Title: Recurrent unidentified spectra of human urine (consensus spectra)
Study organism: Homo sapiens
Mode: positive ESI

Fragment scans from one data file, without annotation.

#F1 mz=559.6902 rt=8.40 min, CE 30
mz_values = [259.0759, 277.0862, 295.0777, 296.0710, 304.0819, 305.0766, 307.0876, 314.0826, 341.0215, 360.1009, 364.0975, 397.1624, 410.1170, 419.1219, 425.1292, 428.1276, 436.1095, 553.1907]
intensity_values = [477, 143, 281, 593, 198, 656, 673, 96, 78, 88, 126, 147, 271, 851, 97, 999, 130, 84]

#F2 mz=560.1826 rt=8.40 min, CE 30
mz_values = [178.2265, 259.0756, 277.0858, 295.0772, 296.0710, 304.0823, 305.0771, 307.0874, 314.0817, 344.1289, 364.0977, 389.1118, 410.1165, 419.1216, 425.1297, 427.1331, 428.1276, 436.1091]
intensity_values = [93, 427, 153, 264, 739, 263, 558, 652, 85, 87, 128, 78, 364, 887, 86, 101, 999, 153]

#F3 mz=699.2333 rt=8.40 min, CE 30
mz_values = [130.0501, 228.0794, 239.8394, 256.1636, 257.2754, 261.7719, 282.1529, 287.0999, 303.0656, 309.0836, 312.0709, 435.1214, 593.6860, 600.6851, 694.7266]
intensity_values = [95, 45, 45, 31, 41, 52, 48, 50, 999, 52, 233, 618, 49, 46, 45]

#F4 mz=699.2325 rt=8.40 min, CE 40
mz_values = [130.0498, 281.0704, 294.0602, 303.0448, 303.0657, 312.0707]
intensity_values = [44, 126, 60, 32, 999, 189]

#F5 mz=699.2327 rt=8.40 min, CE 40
mz_values = [76.0984, 91.0543, 130.0500, 178.2260, 234.0225, 244.0445, 259.0757, 272.0654, 275.7846, 277.0492, 280.0626, 281.0708, 285.0550, 290.0756, 294.0603, 303.0658, 312.0711, 326.8798]
intensity_values = [32, 46, 54, 33, 38, 69, 81, 111, 32, 46, 33, 351, 81, 90, 380, 999, 150, 31]

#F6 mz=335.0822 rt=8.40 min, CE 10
mz_values = [149.0233, 159.0869, 221.1321, 223.0968, 251.0231, 265.2627, 274.0406, 274.9491, 275.0479, 276.0322, 293.0583, 294.0491, 314.0508, 318.0545, 319.9673, 335.0819]
intensity_values = [127, 22, 15, 55, 17, 19, 32, 26, 348, 41, 329, 30, 30, 74, 27, 999]

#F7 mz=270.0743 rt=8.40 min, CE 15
mz_values = [152.0323, 153.0161, 205.0715, 242.0793, 270.0743]
intensity_values = [69, 7, 7, 80, 999]

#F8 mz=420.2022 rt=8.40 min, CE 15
mz_values = [244.1699, 420.2021]
intensity_values = [13, 999]

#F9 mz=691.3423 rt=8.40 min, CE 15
mz_values = [79.8685, 106.8586, 130.0404, 152.2004, 167.9752, 176.1122, 209.2420, 228.2625, 265.1187, 279.0447, 287.0997, 297.1788, 354.7223, 528.2183, 554.8243, 559.6382, 691.3410]
intensity_values = [48, 43, 39, 30, 49, 50, 47, 46, 78, 44, 167, 43, 41, 51, 32, 50, 999]

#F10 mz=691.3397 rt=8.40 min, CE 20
mz_values = [113.8819, 115.0899, 144.1819, 218.8871, 241.8424, 279.0447, 287.0993, 341.0836, 407.1799, 443.0596, 495.8382, 518.6531, 589.5715, 591.8949, 594.8990, 656.7446, 658.1976, 691.3415]
intensity_values = [94, 99, 86, 93, 97, 80, 189, 95, 102, 88, 108, 94, 113, 89, 90, 103, 97, 999]

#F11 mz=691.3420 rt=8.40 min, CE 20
mz_values = [90.0218, 121.9595, 129.1021, 233.8322, 287.0998, 310.7108, 328.2261, 375.2729, 383.8421, 426.4138, 439.9473, 467.9228, 525.0500, 525.0938, 628.5167, 656.0870, 689.2496, 691.3411]
intensity_values = [51, 52, 101, 52, 141, 55, 56, 57, 52, 46, 52, 51, 50, 46, 54, 48, 56, 999]

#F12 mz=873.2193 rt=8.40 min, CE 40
mz_values = [206.0492, 259.0759, 260.0600, 277.0866, 283.0492, 485.1598]
intensity_values = [70, 999, 98, 326, 33, 62]
